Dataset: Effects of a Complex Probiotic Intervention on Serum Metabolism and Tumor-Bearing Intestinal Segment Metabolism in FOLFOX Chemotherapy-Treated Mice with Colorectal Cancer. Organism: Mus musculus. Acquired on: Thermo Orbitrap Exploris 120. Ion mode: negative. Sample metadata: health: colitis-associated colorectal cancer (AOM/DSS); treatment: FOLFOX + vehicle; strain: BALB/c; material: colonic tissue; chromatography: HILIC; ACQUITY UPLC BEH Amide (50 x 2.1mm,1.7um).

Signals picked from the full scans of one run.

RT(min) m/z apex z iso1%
0.92 376.305 1.4e6 - -
0.92 575.267 1.0e6 1 30
0.92 175.024 4.7e5 - -
0.92 465.245 2.8e5 - -
0.92 271.074 2.7e5 - -
0.92 386.032 2.5e5 - -
0.92 313.237 2.4e5 - -
0.92 468.220 2.2e5 - -
0.92 84.009 1.8e5 - -
0.92 339.056 1.8e5 - -
0.92 579.240 1.6e5 - -
0.92 75.033 1.5e5 - -
0.92 384.980 1.5e5 - -
0.92 237.060 1.4e5 - -
0.92 762.581 1.3e5 - -
0.93 357.205 3.1e5 - -
0.93 679.269 1.7e5 - -
0.93 323.087 1.6e5 - -
0.93 594.268 1.3e5 - -
0.93 126.019 1.2e5 - -
0.94 375.181 2.6e5 - -
0.94 581.248 2.3e5 - -
0.94 351.055 1.5e5 - -
0.94 212.017 1.4e5 - -
0.95 568.248 4.8e5 1 28
0.95 584.222 3.8e5 1 33
0.95 128.035 3.5e5 - -
0.95 117.928 2.1e5 - -
0.95 72.993 2.0e5 - -
0.95 119.016 1.5e5 - -
0.95 248.033 1.5e5 - -
0.95 145.050 1.5e5 - -
0.95 194.990 1.4e5 - -
0.95 281.088 1.2e5 - -
0.95 263.077 1.2e5 - -
0.96 155.001 1.2e6 - -
0.96 565.274 4.4e5 1 34
0.96 255.011 3.4e5 - -
0.96 556.330 3.3e5 - -
0.96 369.006 3.1e5 - -
0.96 340.088 2.9e5 - -
0.96 183.986 2.1e5 - -
0.96 288.011 1.9e5 - -
0.96 72.009 1.7e5 - -
0.96 219.977 1.5e5 - -
0.96 199.021 1.5e5 - -
0.96 577.372 1.3e5 - -
0.96 308.985 1.3e5 - -
0.97 113.024 1.4e6 - -
0.97 272.038 4.2e5 - -
0.97 323.061 3.2e5 - -
0.97 212.040 3.2e5 - -
0.97 196.985 2.7e5 - -
0.97 307.083 2.0e5 - -
0.97 376.087 1.9e5 - -
0.97 262.092 1.7e5 - -
0.97 90.027 1.7e5 - -
0.97 270.985 1.7e5 - -
0.97 142.050 1.6e5 - -
0.97 257.986 1.5e5 - -
0.97 402.006 1.3e5 - -
0.97 451.009 1.3e5 - -
0.98 131.034 1.1e6 - -
0.98 202.071 9.4e5 - -
0.98 554.313 5.1e5 1 42
0.98 181.011 3.4e5 - -
0.98 159.029 3.1e5 - -
0.98 265.066 3.1e5 - -
0.98 199.959 1.9e5 - -
0.98 159.965 1.9e5 - -
0.98 275.012 1.5e5 - -
0.98 349.056 1.4e5 - -
0.98 119.034 1.4e5 - -
0.98 466.983 1.4e5 - -
0.98 290.986 1.3e5 - -
0.99 217.002 1.0e6 - -
0.99 143.991 4.6e5 - -
0.99 514.322 4.6e5 1 30
0.99 162.939 4.6e5 - -
0.99 761.578 3.0e5 - -
0.99 413.055 2.4e5 - -
0.99 188.019 2.1e5 - -
0.99 201.996 1.8e5 - -
0.99 172.957 1.8e5 - -
0.99 235.973 1.7e5 - -
0.99 366.132 1.6e5 - -
0.99 368.082 1.4e5 - -
1.00 201.025 1.0e6 1 14
1.00 114.019 3.1e5 - -
1.00 287.610 1.8e5 - -
1.02 764.557 1.4e5 - -
1.02 514.262 1.3e5 - -
1.03 209.066 1.3e6 - -
1.03 210.016 1.6e5 - -
1.03 541.229 1.5e5 - -
1.04 311.221 1.0e6 1 21
1.04 116.972 6.4e5 - -
1.04 132.946 2.5e5 - -
1.04 118.969 2.0e5 - -
1.04 174.977 1.3e5 - -
